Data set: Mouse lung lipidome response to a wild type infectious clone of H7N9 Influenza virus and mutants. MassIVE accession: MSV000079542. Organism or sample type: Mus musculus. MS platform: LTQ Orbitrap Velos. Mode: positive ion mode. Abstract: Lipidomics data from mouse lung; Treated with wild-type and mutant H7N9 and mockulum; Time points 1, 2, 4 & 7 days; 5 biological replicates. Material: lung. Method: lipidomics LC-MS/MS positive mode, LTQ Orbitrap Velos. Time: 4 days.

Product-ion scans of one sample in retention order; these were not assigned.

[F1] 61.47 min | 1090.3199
# Peak m/z	Height
281.152	5
282.135	5
355.108	19
356.170	9
357.139	22
372.377	4
429.072	15
430.143	9
431.126	13
432.087	8
448.159	5
503.004	9
504.239	5
505.169	18
507.220	5
576.955	4
579.299	9
928.745	5
1025.224	4
1039.845	6
1041.140	100
1055.476	22

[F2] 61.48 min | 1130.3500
# Peak m/z	Height
270.163	11
355.075	29
357.183	33
420.206	16
429.142	81
430.209	97
431.151	10
484.462	31
503.246	15
645.591	13
700.110	18
775.068	16
791.206	39
847.856	14
955.129	21
968.933	15
990.920	43
1048.674	100
1053.549	19
1071.613	56
1100.227	18
1112.390	28

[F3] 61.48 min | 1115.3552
# Peak m/z	Height
269.064	15
281.052	46
282.094	23
283.034	25
325.104	19
341.122	22
342.006	31
355.183	100
356.110	74
357.041	100
371.182	22
429.114	17
430.020	38
431.163	51
447.158	14
503.159	17
504.139	45
505.213	40
506.220	19
1039.435	39
1040.399	65
1054.333	49

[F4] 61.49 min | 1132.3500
# Peak m/z	Height
281.075	39
355.120	22
522.398	21
527.610	20
555.102	25
622.383	24
628.687	27
646.691	100
651.431	30
771.287	41
858.270	21
864.678	46
886.996	29
947.805	35
970.843	34
1003.105	50
1073.081	42
1075.002	27
1100.994	21
1102.396	27
1114.208	43
1115.055	28

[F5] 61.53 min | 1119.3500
# Peak m/z	Height
264.275	43
282.144	38
283.006	29
344.093	22
355.150	39
356.150	54
357.106	76
358.131	39
374.170	31
430.127	45
431.104	34
432.183	27
506.214	21
614.703	62
615.681	26
632.749	100
633.766	20
634.849	21
956.893	49
1042.063	88
1056.336	23
1101.659	23

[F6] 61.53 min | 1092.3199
# Peak m/z	Height
234.111	61
260.101	63
267.243	52
388.201	62
398.406	56
476.558	64
668.613	60
857.647	62
1076.253	72
1077.225	100
1080.208	87

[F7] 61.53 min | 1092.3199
# Peak m/z	Height
355.140	13
356.105	13
357.179	19
358.102	20
431.118	16
506.155	12
507.263	11
1043.184	100
1057.262	39

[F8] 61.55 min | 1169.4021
# Peak m/z	Height
321.182	59
341.052	47
429.327	48
475.081	51
527.256	61
575.431	50
679.614	67
761.054	62
771.128	43
836.769	43
854.855	47
861.064	93
881.598	68
913.045	66
916.000	57
1017.702	49
1040.952	47
1044.491	47
1106.798	63
1111.846	57
1152.168	100
1152.911	70

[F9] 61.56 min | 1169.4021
# Peak m/z	Height
525.850	22
567.347	21
645.802	18
682.711	17
698.217	20
754.027	20
768.937	23
790.170	22
835.792	20
837.551	17
975.973	23
1003.297	22
1038.476	23
1106.163	28
1107.053	30
1109.324	43
1110.400	36
1111.121	31
1134.465	28
1139.438	22
1151.063	100
1152.172	30

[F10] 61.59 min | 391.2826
# Peak m/z	Height
113.075	35
148.986	100
167.023	20
261.106	23
279.158	89
294.365	8
373.408	8

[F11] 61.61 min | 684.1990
# Peak m/z	Height
147.066	3
149.045	31
167.055	6
207.032	3
221.084	41
223.063	6
225.043	29
239.094	18
266.284	3
266.999	5
281.051	13
285.009	25
299.062	17
324.985	3
341.018	74
355.069	63
359.028	100
400.984	12
415.035	3
418.995	7
429.088	34
475.003	5

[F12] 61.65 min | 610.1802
# Peak m/z	Height
147.065	4
149.045	43
167.055	9
221.084	59
225.043	7
239.094	24
255.231	6
262.253	18
264.268	7
266.999	18
268.978	4
281.051	32
283.263	41
285.009	100
299.061	40
311.295	6
326.965	4
344.976	16
355.069	94
400.984	26
415.037	6
418.995	15
